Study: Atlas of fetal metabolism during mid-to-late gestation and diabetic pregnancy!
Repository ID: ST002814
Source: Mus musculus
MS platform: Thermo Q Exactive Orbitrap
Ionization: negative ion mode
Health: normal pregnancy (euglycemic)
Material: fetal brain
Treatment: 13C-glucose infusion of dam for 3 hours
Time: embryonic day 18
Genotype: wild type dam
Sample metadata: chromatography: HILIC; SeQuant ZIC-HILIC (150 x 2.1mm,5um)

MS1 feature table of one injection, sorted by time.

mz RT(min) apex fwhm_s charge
799.5604 1.57 5.0e4 32 -
88.0598 1.57 5.0e4 32 -
323.1669 1.57 4.9e4 17 -
323.1874 1.57 4.8e4 15 -
84.9462 1.57 4.5e4 24 -
291.1224 1.57 4.3e4 27 -
91.2422 1.57 3.4e4 21 -
340.2469 1.62 1.9e5 21 -
326.2679 1.62 1.8e5 27 -
271.2263 1.62 1.7e5 18 -
412.1871 1.62 1.5e5 18 -
329.2678 1.62 1.5e5 24 -
265.1065 1.62 1.3e5 18 -
269.1382 1.62 1.2e5 18 -
227.2187 1.62 1.1e5 21 -
248.0787 1.62 1.1e5 18 -
384.3099 1.62 1.1e5 27 -
322.2369 1.62 9.6e4 18 -
211.1323 1.62 8.9e4 30 -
421.1528 1.62 8.4e4 24 -
401.2884 1.62 8.3e4 24 -
213.1481 1.62 7.9e4 15 -
259.2446 1.62 7.6e4 24 -
307.2741 1.62 7.1e4 21 -
323.2684 1.62 6.9e4 21 -
395.2446 1.62 6.6e4 27 -
255.2880 1.62 6.1e4 21 -
244.1359 1.62 5.0e4 15 -
255.1762 1.62 4.9e4 18 -
439.2712 1.62 4.5e4 24 -
339.2266 1.67 1.9e5 24 -
599.3170 1.67 1.8e5 24 1
280.2997 1.67 1.8e5 21 -
276.2317 1.67 1.7e5 24 -
280.3286 1.67 1.7e5 24 -
280.1997 1.67 1.7e5 21 -
500.2750 1.67 1.4e5 21 -
763.5566 1.67 1.3e5 33 1
198.1846 1.67 1.3e5 18 -
255.2459 1.67 1.3e5 21 -
285.2206 1.67 1.0e5 24 -
341.2785 1.67 9.2e4 30 -
400.3046 1.67 5.4e4 30 -
70.3166 1.67 5.0e4 24 -
155.1059 1.72 1.9e5 18 -
436.2806 1.72 1.8e5 24 -
326.2319 1.72 1.8e5 21 -
169.1216 1.72 1.0e5 24 -
385.1639 1.72 9.2e4 24 -
571.2855 1.72 8.8e4 21 -
464.3118 1.72 8.6e4 21 -
187.1322 1.72 7.0e4 27 -
290.2107 1.72 6.8e4 21 -
210.1482 1.72 6.8e4 15 -
838.5190 1.72 5.8e4 30 -
356.2787 1.72 5.6e4 24 -
283.2128 1.72 5.5e4 18 -
597.3007 1.72 4.9e4 15 -
139.1109 1.72 4.0e4 15 -
163.0746 1.78 1.6e5 15 -
141.0902 1.78 1.4e5 21 -
227.2399 1.78 1.2e5 27 -
467.1572 1.78 9.9e4 12 -
281.3211 1.78 9.0e4 21 -
324.2163 1.78 7.7e4 18 -
435.2488 1.78 7.1e4 15 -
182.9909 1.78 6.7e4 59 -
604.3221 1.78 5.9e4 21 -
462.2967 1.78 5.9e4 18 -
323.2319 1.78 5.7e4 15 -
184.1326 1.78 5.5e4 21 -
580.3221 1.78 5.3e4 15 -
277.1545 1.78 5.3e4 12 -
241.1430 1.78 5.2e4 24 -
460.3253 1.78 4.8e4 18 -
243.1586 1.78 4.8e4 21 -
343.1890 1.78 3.9e4 12 -
127.0382 1.78 2.6e4 40 -
243.1697 1.82 1.5e5 9 -
409.2337 1.82 1.4e5 24 1
148.9506 1.82 1.4e5 15 -
465.1416 1.82 1.3e5 15 -
143.0695 1.82 1.3e5 24 -
242.1748 1.82 1.2e5 15 -
257.1380 1.82 8.7e4 18 -
182.8964 1.82 5.7e4 15 -
156.1012 1.82 5.4e4 34 -
307.2104 1.82 5.2e4 12 -
200.0911 1.82 4.8e4 21 -
249.1478 1.82 4.5e4 31 -
227.1751 1.87 2.0e5 18 -
528.2906 1.87 1.9e5 18 1
514.2814 1.87 1.7e5 18 1
173.1165 1.87 1.3e5 18 -
171.1008 1.87 1.3e5 24 -
156.0258 1.87 1.1e5 12 -
182.9356 1.87 6.6e4 27 -
345.2048 1.87 6.6e4 21 -
377.2666 1.87 6.5e4 21 -
185.1165 1.87 6.3e4 36 -
